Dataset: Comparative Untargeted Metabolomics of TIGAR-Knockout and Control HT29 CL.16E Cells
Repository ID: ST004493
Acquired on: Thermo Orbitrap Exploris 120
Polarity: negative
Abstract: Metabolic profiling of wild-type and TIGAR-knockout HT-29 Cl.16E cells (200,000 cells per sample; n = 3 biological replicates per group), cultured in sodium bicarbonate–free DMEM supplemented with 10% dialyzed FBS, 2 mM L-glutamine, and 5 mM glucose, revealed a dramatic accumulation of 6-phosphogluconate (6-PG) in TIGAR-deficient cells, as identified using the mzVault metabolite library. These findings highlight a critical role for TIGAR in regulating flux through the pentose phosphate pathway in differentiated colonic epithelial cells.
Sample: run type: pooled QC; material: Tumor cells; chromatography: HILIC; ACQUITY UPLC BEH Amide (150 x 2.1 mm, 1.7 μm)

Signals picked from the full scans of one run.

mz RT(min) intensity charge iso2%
125.8991 0.03 1.3e6 - -
384.9709 0.03 1.1e6 - -
71.0138 0.03 1.1e6 - -
182.0095 0.03 9.1e5 - -
168.9893 0.03 8.5e5 - -
75.0088 0.03 7.5e5 - -
110.0248 0.03 6.9e5 - -
121.0295 0.03 6.8e5 - -
112.0040 0.03 5.3e5 - -
88.0040 0.03 4.6e5 - -
297.1530 0.05 4.1e6 1 5
168.9894 0.05 3.9e6 - -
318.9799 0.05 3.4e6 - -
249.9704 0.05 1.9e6 - -
146.9875 0.05 1.6e6 - -
105.9894 0.05 1.6e6 - -
212.9792 0.05 1.6e6 - -
601.9793 0.05 1.5e6 - -
146.9660 0.05 1.0e6 - -
163.9082 0.05 9.5e5 - -
425.1092 0.05 9.4e5 - -
130.9312 0.05 7.1e5 - -
119.9761 0.05 6.1e5 - -
404.1040 0.05 5.0e5 - -
210.9996 0.05 4.6e5 - -
201.0710 0.05 3.3e6 1 8
136.8917 0.05 2.6e6 - -
162.9138 0.05 2.6e6 - -
212.9109 0.05 2.4e6 - -
159.9191 0.05 1.0e6 - -
202.9773 0.05 8.9e5 - -
411.0934 0.05 8.6e5 - -
135.8948 0.05 8.6e5 - -
163.9119 0.05 6.6e5 - -
439.1248 0.05 5.8e5 - -
132.9002 0.05 4.2e5 - -
203.0866 0.06 3.7e6 - -
217.8539 0.06 2.4e6 - -
162.9578 0.06 1.1e6 - -
99.9257 0.06 1.1e6 - -
214.8593 0.06 1.0e6 - -
598.5166 0.06 8.3e5 1 -
626.5478 0.06 6.8e5 1 -
218.8520 0.06 6.2e5 - -
194.9059 0.06 1.4e6 - -
100.9336 0.06 7.5e5 - -
190.9653 0.06 7.2e5 - -
248.0800 0.07 1.9e6 2 -
123.9021 0.07 4.9e6 - -
305.0820 0.07 1.9e6 - -
146.9084 0.07 1.8e6 - -
186.1135 0.07 1.6e6 - -
212.8347 0.07 1.3e6 - -
214.8329 0.07 1.3e6 - -
213.0557 0.07 1.2e6 - -
110.9758 0.07 1.1e6 - -
148.9066 0.07 8.9e5 - -
607.3253 0.07 8.7e5 1 -
646.3232 0.07 8.0e5 1 -
242.1762 0.07 7.1e5 - -
703.2793 0.07 7.1e5 1 -
72.0380 0.07 5.1e5 - -
501.1341 0.07 4.7e5 - -
76.9700 0.08 4.1e6 - -
227.1038 0.08 1.5e6 - -
397.1075 0.08 8.3e5 - -
623.2993 0.08 6.3e5 1 -
425.1023 0.08 5.0e5 - -
581.3121 0.08 4.5e5 - -
298.1409 0.08 4.1e5 - -
167.8367 0.08 1.1e6 - -
116.9344 0.09 3.7e6 - -
569.2650 0.09 2.4e6 1 8
162.9579 0.09 2.2e6 1 36
89.0428 0.09 7.5e5 - -
105.9360 0.09 5.0e5 - -
456.1804 0.09 4.1e5 - -
112.9612 0.09 3.7e6 - -
203.8689 0.09 1.6e6 - -
682.3489 0.09 1.5e6 1 13
205.8671 0.09 1.2e6 - -
337.9060 0.10 8.5e5 - -
225.7958 0.10 7.8e5 - -
222.0520 0.10 4.6e5 - -
160.9114 0.10 1.2e6 - -
158.9118 0.10 1.2e6 - -
181.0255 0.10 1.2e6 - -
169.0255 0.10 7.9e5 - -
153.0306 0.10 6.7e5 - -
139.9989 0.10 6.3e5 - -
130.0146 0.10 5.5e5 - -
197.0204 0.10 5.2e5 - -
112.0040 0.10 4.7e5 - -
125.0357 0.10 4.2e5 - -
114.0197 0.10 4.2e5 - -
238.0470 0.10 4.1e5 - -
86.0247 0.10 4.1e5 - -
88.0040 0.11 9.1e5 - -
91.0221 0.12 6.9e5 - -
134.8947 0.12 3.3e6 - -
401.2400 0.14 4.0e6 1 3
76.9700 0.14 3.2e6 - -
134.8947 0.15 2.6e6 - -
587.2311 0.15 6.7e5 1 32
162.9579 0.18 1.6e6 - -
82.9541 0.18 1.2e6 - -
91.0400 0.19 9.3e5 - -
854.1785 0.19 5.1e5 - -
241.2173 0.21 7.1e5 - -
76.9700 0.22 3.5e6 - -
121.0295 0.22 1.3e6 - -
162.9579 0.23 1.9e6 - -
312.1567 0.24 4.5e5 - -
173.0455 0.24 5.4e5 - -
280.2363 0.25 6.4e5 - -
171.8316 0.25 4.1e5 - -
789.1703 0.26 8.6e5 - -
536.5242 0.27 8.6e5 - -
134.8947 0.27 1.1e6 - -
375.2243 0.28 8.4e5 - -
563.5522 0.31 1.9e6 - -
117.9287 0.31 1.5e6 - -
82.9541 0.31 1.2e6 - -
167.8367 0.31 1.0e6 - -
295.2279 0.31 1.0e6 - -
253.1446 0.31 5.1e5 - -
160.9115 0.32 1.2e6 - -
89.0244 0.33 1.1e6 - -
309.2072 0.33 2.4e6 - -
82.9541 0.33 1.3e6 - -
158.9118 0.33 1.1e6 - -
402.0902 0.33 1.1e6 - -
298.1297 0.33 7.1e5 - -
171.8316 0.33 4.7e5 - -
661.1454 0.34 1.3e6 - -
268.1303 0.34 9.8e5 1 -
119.0350 0.34 5.4e5 - -
513.3294 0.35 1.1e6 - -
293.1754 0.35 4.3e5 - -
87.0451 0.35 6.0e5 - -
279.2330 0.35 2.8e6 - -
593.1300 0.35 1.3e6 - -
564.5557 0.35 8.4e5 - -
209.1547 0.35 5.6e5 - -
208.0649 0.37 1.6e6 - -
566.4200 0.37 6.3e5 - -
533.1203 0.38 5.2e5 - -
167.8367 0.40 1.3e6 - -
165.0193 0.40 1.2e6 - -
282.2520 0.40 2.7e6 - -
565.4167 0.40 2.7e6 - -
209.0456 0.40 1.6e6 - -
339.2475 0.40 1.3e6 1 -
341.2326 0.42 2.1e6 - -
89.0244 0.43 1.1e6 - -
171.8318 0.43 5.0e5 - -
374.2210 0.43 4.1e6 - -
171.0663 0.43 5.1e5 - -
82.9541 0.44 1.2e6 - -
117.9287 0.44 1.1e6 - -
310.1410 0.44 2.0e6 - -
343.2482 0.44 8.2e5 - -
785.1726 0.44 4.6e5 - -
488.3090 0.45 2.2e6 - -
162.9579 0.45 1.7e6 - -
327.2178 0.45 6.1e5 - -
853.1826 0.45 5.5e5 - -
310.2105 0.45 5.0e5 - -
725.1578 0.45 1.2e6 - -
591.5835 0.45 5.3e5 - -
76.9700 0.46 3.7e6 - -
182.9677 0.46 5.8e5 - -
171.8317 0.46 4.7e5 - -
162.9579 0.47 1.8e6 - -
401.0873 0.47 3.2e6 - -
489.3024 0.47 2.7e6 1 -
535.5208 0.47 2.1e6 - -
315.2541 0.47 1.2e6 - -
577.4840 0.47 1.0e6 1 -
571.4977 0.47 4.9e5 - -
311.2229 0.48 2.8e6 - -
329.2335 0.48 9.9e5 - -
535.2904 0.48 4.7e5 - -
167.8367 0.48 1.5e6 - -
169.8336 0.48 1.4e6 - -
157.0506 0.48 9.1e5 - -
171.8318 0.48 5.2e5 - -
241.1194 0.49 1.7e6 - -
186.0772 0.49 4.4e5 - -
162.9579 0.50 1.8e6 - -
357.2275 0.50 4.2e5 - -
376.2180 0.50 1.4e6 - -
253.2173 0.50 8.8e5 - -
342.2360 0.50 4.4e5 - -
602.3861 0.52 2.1e6 - -
82.9541 0.52 1.2e6 - -
187.0611 0.52 5.0e5 - -
76.9700 0.53 3.6e6 - -
225.1609 0.53 1.1e6 - -
227.2017 0.53 8.0e5 - -
